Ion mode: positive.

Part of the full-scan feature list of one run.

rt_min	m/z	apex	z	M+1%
0.70	223.995	3.9e2	-	-
0.70	640.894	2.1e2	-	-
0.70	641.887	1.5e2	-	-
0.70	669.846	1.3e2	-	-
0.70	642.890	1.1e2	-	-
0.70	384.940	9.9e1	-	-
0.70	414.897	8.3e1	-	-
0.70	415.888	8.1e1	-	-
0.70	383.940	8.1e1	-	-
0.70	444.841	8.0e1	-	-
0.70	147.057	6.3e1	-	-
0.70	269.959	5.9e1	-	-
0.70	270.955	5.5e1	-	-
0.70	127.029	4.9e1	-	-
0.71	129.043	3.5e2	-	-
0.71	182.967	2.8e2	-	-
0.71	111.014	2.7e2	-	-
0.71	200.979	2.5e2	-	-
0.71	213.923	2.3e2	-	-
0.71	254.950	2.2e2	1	29
0.71	243.026	2.0e2	-	-
0.71	638.898	1.5e2	-	-
0.71	382.939	1.4e2	-	-
0.71	224.999	1.4e2	-	-
0.71	128.024	1.3e2	-	-
0.71	670.849	1.3e2	-	-
0.71	170.072	1.2e2	-	-
0.71	225.997	1.2e2	-	-
0.71	114.993	1.2e2	-	-
0.71	268.957	1.1e2	-	-
0.71	299.909	1.0e2	-	-
0.71	151.042	1.0e2	-	-
0.71	672.847	1.0e2	-	-
0.71	202.980	8.6e1	-	-
0.71	700.800	7.0e1	-	-
0.71	673.841	6.5e1	-	-
0.71	131.043	6.4e1	-	-
0.71	441.888	5.9e1	-	-
0.71	524.913	5.8e1	-	-
0.71	526.913	4.8e1	-	-
0.71	527.885	4.6e1	-	-
0.72	112.011	2.7e2	-	-
0.72	182.970	2.5e2	-	-
0.72	112.972	9.3e1	-	-
0.72	183.968	8.1e1	-	-
0.72	643.876	5.5e1	-	-
0.72	123.047	5.3e1	-	-
0.73	140.967	3.0e2	-	-
0.73	214.924	7.6e1	-	-
0.77	510.794	3.8e2	-	-
0.77	426.832	2.9e2	-	-
0.77	494.820	2.4e2	-	-
0.77	512.792	1.7e2	-	-
0.77	578.777	1.5e2	-	-
0.77	662.748	1.3e2	-	-
0.77	410.858	1.1e2	-	-
0.77	746.710	1.1e2	-	-
0.77	428.833	1.1e2	-	-
0.77	496.820	7.3e1	-	-
0.77	748.703	6.4e1	-	-
0.78	274.881	8.7e2	-	-
0.78	276.882	2.2e2	-	-
0.78	594.758	1.5e2	-	-
0.78	192.920	6.1e1	-	-
0.79	190.918	3.3e2	-	-
0.79	528.763	2.3e2	-	-
0.79	444.805	1.6e2	-	-
0.79	684.678	1.4e2	-	-
0.79	364.804	1.3e2	-	-
0.79	762.676	9.5e1	-	-
0.79	830.660	8.6e1	-	-
0.79	618.684	8.5e1	-	-
0.79	920.582	8.0e1	-	-
0.79	1020.545	7.8e1	-	-
0.79	832.676	6.8e1	-	-
0.79	664.738	6.1e1	-	-
0.79	290.854	2.4e3	1	5
0.79	122.927	9.7e2	-	-
0.79	526.767	4.9e2	-	-
0.79	208.892	4.1e2	-	-
0.79	542.743	3.7e2	-	-
0.79	458.780	3.5e2	-	-
0.79	124.929	1.8e2	-	-
0.79	460.777	1.5e2	-	-
0.79	612.725	7.8e1	-	-
0.81	212.857	3.1e2	-	-
0.81	196.880	9.3e1	-	-
0.81	175.126	7.4e1	-	-
0.83	174.900	1.6e2	-	-
0.83	184.080	1.6e2	-	-
0.83	430.793	6.1e1	-	-
0.84	305.144	9.4e1	-	-
0.85	102.060	8.8e1	-	-
0.85	148.063	4.8e2	-	-
0.85	130.053	3.7e2	1	11
0.85	104.074	1.3e2	-	-
0.86	147.083	2.4e2	-	-
0.87	219.033	2.0e2	-	-
0.87	203.060	1.7e2	-	-
0.89	104.109	2.3e2	-	-
